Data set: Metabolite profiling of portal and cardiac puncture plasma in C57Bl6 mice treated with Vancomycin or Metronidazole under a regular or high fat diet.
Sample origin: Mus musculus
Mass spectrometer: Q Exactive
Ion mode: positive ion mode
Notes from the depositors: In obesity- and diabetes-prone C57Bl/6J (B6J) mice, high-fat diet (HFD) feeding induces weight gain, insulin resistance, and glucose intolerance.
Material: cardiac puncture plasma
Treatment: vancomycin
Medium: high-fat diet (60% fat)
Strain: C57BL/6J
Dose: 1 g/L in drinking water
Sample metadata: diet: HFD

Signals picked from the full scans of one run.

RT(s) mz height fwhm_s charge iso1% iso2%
412 172.123 1.9e5 4 - - -
412 372.308 7.1e5 3 - - -
412 370.292 6.3e5 3 1 24 -
412 151.096 3.3e5 10 - - -
413 88.112 7.9e5 2 1 7 -
413 101.070 7.3e5 6 - - -
413 130.158 4.3e5 5 1 12 -
413 116.143 2.6e5 4 - - -
413 275.108 1.8e5 6 - - -
414 347.148 1.2e6 3 1 24 3
414 130.097 6.9e5 2 1 6 -
414 369.130 2.2e5 2 1 28 -
415 83.060 3.5e5 9 - - -
415 102.127 2.6e6 3 - - -
415 172.151 1.3e6 1 - - -
415 101.070 8.5e5 5 1 5 -
415 173.077 4.1e5 4 1 8 -
415 286.221 3.6e5 3 1 13 -
415 146.164 2.2e5 6 - - -
416 128.081 8.7e5 3 1 5 26
416 158.153 5.6e5 3 1 11 -
416 171.184 3.2e5 12 - - -
416 155.010 5.2e5 3 - - -
416 124.086 3.4e5 6 - - -
416 347.296 4.0e5 3 - - -
417 165.054 2.9e6 2 - - -
417 116.106 2.1e5 7 - - -
417 126.054 1.9e5 9 - - -
417 187.021 2.1e5 11 - - -
418 151.130 2.4e5 4 - - -
418 147.043 2.2e5 3 - - -
418 226.043 1.4e6 4 1 10 -
418 119.048 1.8e5 2 - - -
418 136.075 2.5e6 4 1 11 -
418 608.381 4.5e5 5 1 42 -
418 123.043 4.4e5 4 - - -
418 274.095 3.2e5 4 - - -
418 261.129 2.8e5 2 - - -
418 396.184 2.6e5 1 - - -
418 613.335 2.3e5 2 - - -
418 429.097 2.1e5 2 - - -
419 194.127 6.4e5 5 - - -
419 640.373 1.9e5 1 - - -
419 150.127 1.9e6 4 - - -
419 221.091 2.5e5 4 - - -
419 698.358 2.1e5 3 - - -
419 198.184 5.3e5 35 - - -
419 362.017 2.1e5 4 - - -
419 160.092 2.1e5 2 - - -
419 234.156 1.3e6 5 1 15 -
419 154.122 5.1e5 4 - - -
419 346.704 2.7e5 3 - - -
419 391.281 2.3e5 35 - - -
419 355.719 2.1e5 3 - - -
420 697.355 6.2e5 3 - - -
420 209.104 3.1e5 5 - - -
420 100.075 2.2e5 32 - - -
420 229.201 2.2e5 3 - - -
420 355.217 5.3e5 4 - - -
420 135.101 2.7e5 23 - - -
420 347.206 1.9e5 2 - - -
420 344.277 1.8e5 3 - - -
420 128.070 1.8e5 15 - - -
421 273.252 2.2e5 3 - - -
421 109.075 1.9e5 3 - - -
421 102.127 2.9e6 1 - - -
421 692.400 1.0e6 5 1 33 9
421 185.164 8.3e5 3 - - -
421 195.122 6.1e5 33 - - -
421 217.103 3.4e5 10 - - -
421 171.184 3.6e5 23 - - -
421 173.200 2.2e5 23 - - -
421 87.055 1.9e5 4 - - -
422 130.108 2.4e5 5 - - -
422 158.963 2.4e5 5 - - -
422 145.169 2.2e5 21 - - -
422 86.096 5.9e5 1 - - -
422 226.950 5.9e5 5 - - -
423 173.077 4.3e5 4 - - -
423 143.153 3.3e5 23 - - -
423 116.081 6.2e5 3 1 5 -
423 139.122 2.0e5 22 - - -
423 160.107 7.8e5 3 1 7 -
423 90.091 4.6e5 2 1 7 -
423 146.979 3.0e5 9 - - -
424 176.065 2.2e6 1 - - -
424 133.104 2.5e6 1 - - -
424 130.086 9.5e5 3 - - -
424 192.158 7.7e5 4 1 11 -
424 780.544 2.7e5 4 1 52 -
425 312.038 3.3e5 5 - - -
425 237.085 5.1e5 4 1 14 -
425 329.140 4.8e5 4 1 15 -
425 397.127 2.4e5 4 - - -
425 244.051 2.1e5 5 - - -
426 102.127 2.6e6 1 - - -
426 87.099 9.5e5 2 - - -
426 482.216 2.7e5 3 1 22 -
426 173.127 2.3e5 4 1 9 -
426 133.098 4.2e5 3 1 7 -
427 75.099 8.9e5 4 - - -
427 118.097 3.0e5 4 - - -
427 116.143 3.7e5 4 - - -
428 797.646 2.3e5 5 1 52 -
428 102.127 2.7e6 2 - - -
428 75.099 1.2e6 5 1 1 -
428 133.031 1.4e6 1 - - -
428 130.049 1.9e5 5 - - -
429 652.406 3.3e5 4 - - -
429 87.292 2.4e5 3 - - -
429 189.086 9.0e5 4 1 8 -
429 783.630 1.3e6 5 1 56 -
429 166.052 8.1e5 2 1 8 -
430 102.127 2.7e6 4 1 8 -
430 130.086 1.2e6 1 1 7 -
430 211.068 2.9e5 5 - - -
430 799.661 1.3e6 6 - - -
430 87.292 2.9e5 2 - - -
430 170.024 2.6e5 6 - - -
430 377.230 1.1e6 4 2 32 -
430 152.053 1.1e6 3 1 6 -
430 736.426 7.7e5 4 1 36 11
431 151.061 1.3e6 3 1 2 5
431 104.052 1.2e6 2 1 4 6
431 194.021 1.1e6 4 1 7 5
431 368.717 2.9e5 4 - - -
431 134.034 2.0e5 3 - - -
431 87.291 2.0e5 2 - - -
431 755.599 1.8e5 4 - - -
431 302.194 3.2e5 4 1 16 -
431 779.596 2.8e5 4 1 53 -
431 167.153 2.5e5 25 - - -
431 344.226 2.0e5 4 - - -
431 148.042 2.8e6 6 - - -
431 757.614 2.1e6 4 1 49 -
431 771.630 4.7e5 5 1 44 -
432 782.615 1.8e5 7 - - -
432 140.999 3.0e5 24 - - -
432 273.088 4.3e5 3 1 16 -
433 773.645 1.4e6 5 1 45 12
433 188.034 2.5e5 6 - - -
433 87.516 2.0e5 1 - - -
433 727.568 6.4e5 4 1 48 -
433 75.099 5.5e5 3 - - -
433 745.615 4.7e5 4 - - -
433 781.612 3.9e5 8 - - -
433 192.158 2.1e5 4 1 11 -
433 244.051 1.8e5 3 - - -
434 329.140 3.8e5 3 1 14 -
434 87.516 2.0e5 2 - - -
434 482.216 1.9e5 3 1 26 -
434 397.127 1.8e5 3 - - -
434 133.098 2.8e5 3 - - -
434 312.038 2.5e5 4 1 8 -
434 746.620 2.5e5 4 - - -
434 751.565 3.4e5 4 1 50 -
435 729.584 2.4e6 4 1 49 -
435 364.103 2.2e5 5 1 16 -
435 753.580 4.9e5 4 1 46 -
436 78.171 2.8e5 1 - - -
436 718.587 2.4e5 5 1 24 -
437 123.091 9.5e5 3 1 8 -
437 114.091 6.8e5 5 - - -
437 78.172 5.9e5 2 - - -
437 116.106 8.8e5 1 - - -
437 717.584 4.7e5 5 - - -
437 161.091 1.8e5 3 - - -
438 114.091 8.8e5 2 1 9 -
438 78.284 5.2e5 2 - - -
438 245.221 3.6e5 3 1 14 -
438 236.163 2.3e5 4 1 19 -
438 726.052 3.0e5 5 1 17 -
438 741.523 2.6e5 3 1 45 -
438 343.283 2.5e5 5 2 41 -
438 443.294 1.9e5 3 1 20 -
438 78.173 1.4e6 3 - - -
438 86.096 1.1e6 2 - - -
438 184.072 1.0e6 5 1 5 -
438 78.172 9.8e5 4 - - -
438 78.284 6.1e5 3 - - -
438 75.099 5.7e5 2 - - -
439 78.283 4.0e5 2 - - -
439 719.564 3.0e5 3 1 54 -
439 77.949 2.3e5 3 - - -
439 696.432 1.9e5 4 - - -
440 357.233 2.3e5 4 2 32 -
440 399.243 1.1e6 4 2 41 -
440 780.451 3.3e5 3 1 35 -
440 390.730 1.9e5 4 2 45 -
440 689.553 2.5e6 3 1 42 9
441 401.721 3.3e5 2 2 40 -
441 723.534 2.0e6 2 1 50 -
441 793.536 1.1e6 3 1 42 11
441 675.537 5.8e5 3 1 42 -
441 791.521 3.5e5 4 1 60 -
441 785.406 2.5e5 3 1 45 -
441 718.543 1.9e5 2 2 80 -
442 711.534 1.9e6 2 1 40 8
442 779.521 3.6e5 2 - - -
442 261.129 2.9e5 5 - - -
443 226.961 1.6e6 2 - - -
443 697.519 1.1e6 3 1 38 -
443 600.878 4.4e5 5 - - -
443 635.874 1.3e6 6 - - -
443 362.904 2.7e5 5 - - -
443 85.648 2.6e5 6 - - -
443 765.504 2.5e5 3 - - -
443 232.114 1.9e5 2 - - -
444 236.070 1.6e6 6 1 11 -
444 135.002 1.0e6 7 - - -
444 704.861 4.5e5 6 - - -
444 304.057 2.2e5 4 - - -
444 159.966 1.8e6 7 - - -
444 364.928 9.4e5 6 - - -
444 771.345 6.3e5 6 - - -
444 703.358 4.8e5 5 - - -
444 70.540 3.9e5 6 - - -
444 500.902 7.5e5 6 - - -
444 669.366 5.6e5 5 2 54 -
444 270.975 4.6e5 6 - - -
444 78.094 3.4e5 6 - - -
444 736.850 2.5e6 6 1 14 -
444 636.875 5.2e5 6 - - -
444 105.042 4.9e5 7 - - -
444 78.092 2.0e5 5 - - -
444 277.096 2.0e5 2 - - -
445 771.846 1.1e6 6 1 41 -
445 160.967 6.6e5 6 - - -
445 668.864 1.7e6 6 - - -
445 737.353 6.3e5 6 - - -
445 70.539 2.3e5 6 - - -
445 157.083 2.2e5 5 - - -
445 132.002 1.5e6 7 - - -
445 432.915 1.2e6 6 - - -
445 202.179 7.1e5 4 - - -
445 296.941 4.4e5 6 - - -
445 101.003 3.1e5 6 - - -
445 635.372 2.7e5 5 - - -
445 294.919 1.9e5 4 - - -
446 430.880 3.2e5 6 - - -
446 199.989 3.0e5 4 - - -
446 158.957 5.5e5 7 - - -
446 185.114 3.5e5 7 - - -
447 158.971 4.3e5 7 - - -
447 630.441 4.7e5 5 1 51 -
448 321.085 3.3e5 2 - - -
448 104.106 1.6e6 3 - - -
448 343.067 3.0e5 2 - - -
448 299.104 8.4e5 3 1 19 4
448 608.461 2.4e5 6 1 43 -
449 145.107 1.2e6 2 - - -
449 90.973 3.5e5 2 - - -
449 164.067 2.9e5 3 - - -
449 118.085 1.5e6 1 - - -
449 162.049 1.4e6 1 - - -
449 173.077 7.0e5 4 - - -
449 167.153 2.5e5 16 1 12 -
449 217.103 5.7e5 11 1 5 -
449 780.544 2.4e5 2 1 40 -
449 628.426 2.0e5 2 1 37 -
449 118.122 3.5e5 3 - - -
450 72.080 1.9e6 1 - - -
450 104.106 2.9e6 3 - - -
450 143.153 3.3e5 14 - - -
450 222.078 2.0e5 3 - - -
451 423.734 2.7e5 3 2 29 -
451 366.009 7.9e5 3 1 11 -
451 433.997 7.8e5 3 1 11 -
451 80.130 7.4e5 1 - - -
451 142.085 5.7e5 8 1 10 -
451 501.984 5.7e5 2 1 10 -
451 569.970 2.4e5 3 1 16 -
451 421.256 1.0e6 4 2 43 -
451 505.070 3.1e5 3 1 29 -
451 230.036 2.3e6 4 1 7 -
451 369.095 1.8e6 3 1 11 3
451 261.142 6.3e5 4 1 14 -
451 437.083 4.2e5 3 - - -
451 782.562 2.7e5 7 - - -
451 379.246 2.5e5 4 2 54 -
451 606.445 2.4e5 4 1 42 -
451 573.057 2.4e5 3 - - -
451 603.415 2.3e5 3 - - -
451 220.018 1.9e5 8 - - -
451 787.597 1.9e5 9 1 57 23
452 301.109 1.7e6 3 1 11 -
452 440.169 5.4e5 3 1 19 -
452 222.147 4.2e5 3 1 14 -
452 283.124 2.2e5 4 - - -
452 203.075 1.9e5 4 - - -
452 576.143 1.8e5 3 - - -
452 163.052 1.5e6 4 1 8 -
452 759.565 2.0e5 7 - - -
452 580.429 1.2e6 4 1 34 9
452 602.411 6.1e5 3 - - -
452 159.112 2.0e5 3 - - -
452 141.065 2.8e6 3 1 6 -
452 309.159 5.4e5 3 1 21 -
452 508.156 2.5e5 2 - - -
452 178.023 2.2e5 4 - - -
453 306.073 7.0e5 5 1 8 -
453 125.129 5.8e5 3 - - -
453 377.146 5.0e5 4 1 15 -
453 592.331 4.6e5 6 1 35 -
453 238.086 4.2e5 4 - - -
453 786.593 3.9e5 7 - - -
453 758.562 3.7e5 9 - - -
453 787.660 2.1e5 5 - - -
453 572.367 7.5e5 3 - - -
453 123.055 3.0e5 4 - - -
453 448.219 2.7e5 3 - - -
453 550.384 6.0e5 3 1 35 -
453 594.349 2.4e5 3 1 41 -
454 130.085 6.4e5 5 1 10 -
454 571.355 4.5e5 6 - - -
454 573.370 2.8e5 3 - - -
454 729.376 2.1e5 2 1 37 28
454 600.396 1.9e5 3 1 41 -
454 148.096 6.0e5 6 1 8 -
454 578.414 4.2e5 3 1 31 -
455 118.122 1.6e6 2 1 8 -
455 658.304 7.7e5 3 1 28 13
456 380.187 2.7e6 4 1 18 -
456 195.122 4.5e5 10 - - -
456 470.157 3.1e5 3 1 19 -
456 402.169 8.1e5 3 1 16 -
456 151.096 2.7e5 10 - - -
456 146.979 2.4e5 13 - - -
456 260.184 6.8e5 3 1 16 -
456 614.335 4.7e5 4 1 32 -
456 132.101 1.6e6 11 1 7 -
456 548.369 1.1e6 3 1 33 -
456 173.020 9.3e5 5 1 6 -
456 195.002 4.2e5 5 - - -
456 377.230 1.9e5 2 - - -
457 574.380 1.0e6 3 1 32 -
457 216.983 2.7e5 4 - - -
457 88.112 2.3e5 3 - - -
457 232.916 2.7e5 3 - - -
457 130.122 2.6e5 3 - - -
457 400.107 2.3e5 5 - - -
458 162.075 2.1e6 1 - - -
458 634.304 8.4e5 3 1 30 -
458 144.981 4.0e5 13 - - -
458 98.984 2.0e5 5 - - -
458 142.947 1.4e6 3 - - -
458 164.929 9.6e5 3 - - -
458 184.072 7.3e5 4 - - -
458 142.085 3.0e5 2 - - -
458 206.039 2.0e5 2 - - -
459 162.075 2.9e6 1 1 7 -
459 86.096 3.3e5 5 - - -
459 245.074 5.8e5 14 - - -
459 572.366 4.3e5 3 1 34 -
459 144.065 2.8e5 4 - - -
459 173.200 2.2e5 15 - - -
459 128.106 2.0e5 4 - - -
459 180.903 6.4e5 2 - - -
459 590.354 3.7e5 2 1 31 -
459 612.319 2.4e5 2 - - -
459 139.122 2.3e5 15 - - -
459 401.259 2.1e5 3 2 46 -
459 538.384 2.0e6 3 1 33 7
459 550.384 1.8e6 3 1 35 -
459 158.921 8.6e5 2 - - -
459 242.924 8.0e5 2 - - -
459 124.922 7.8e5 1 - - -
459 443.269 6.1e5 3 2 32 -
459 650.278 4.3e5 2 1 35 -
459 628.293 3.3e5 2 1 32 -
459 584.288 3.1e5 4 1 32 -
459 174.937 2.9e5 2 - - -
460 480.342 2.4e5 4 1 20 -
460 258.897 1.6e6 2 1 5 14
460 196.877 9.4e5 2 - - -
460 106.950 7.3e5 6 - - -
460 189.051 2.6e5 4 - - -
460 588.338 6.8e5 3 1 31 -
460 342.858 3.8e5 2 - - -
460 237.986 2.1e5 2 - - -
460 576.338 8.8e5 3 1 26 8
460 644.268 6.4e5 2 1 30 -
460 464.198 4.0e5 2 2 48 -
460 426.819 4.0e5 3 - - -
460 233.077 3.7e5 4 - - -
460 280.837 3.5e5 2 - - -
460 510.780 3.4e5 3 - - -
460 176.893 3.1e5 3 - - -
460 364.798 2.4e5 2 - - -
461 174.895 1.9e6 4 - - -
461 192.909 4.7e5 4 - - -
461 212.850 2.4e6 4 - - -
461 358.832 1.5e6 4 1 6 29
461 214.849 5.4e5 4 - - -
461 296.811 5.1e5 4 - - -
461 86.096 4.4e5 1 - - -
461 380.772 4.1e5 3 - - -
461 453.734 3.6e5 3 2 36 -
461 526.754 1.2e6 4 1 7 -
462 442.793 1.5e6 4 1 6 38
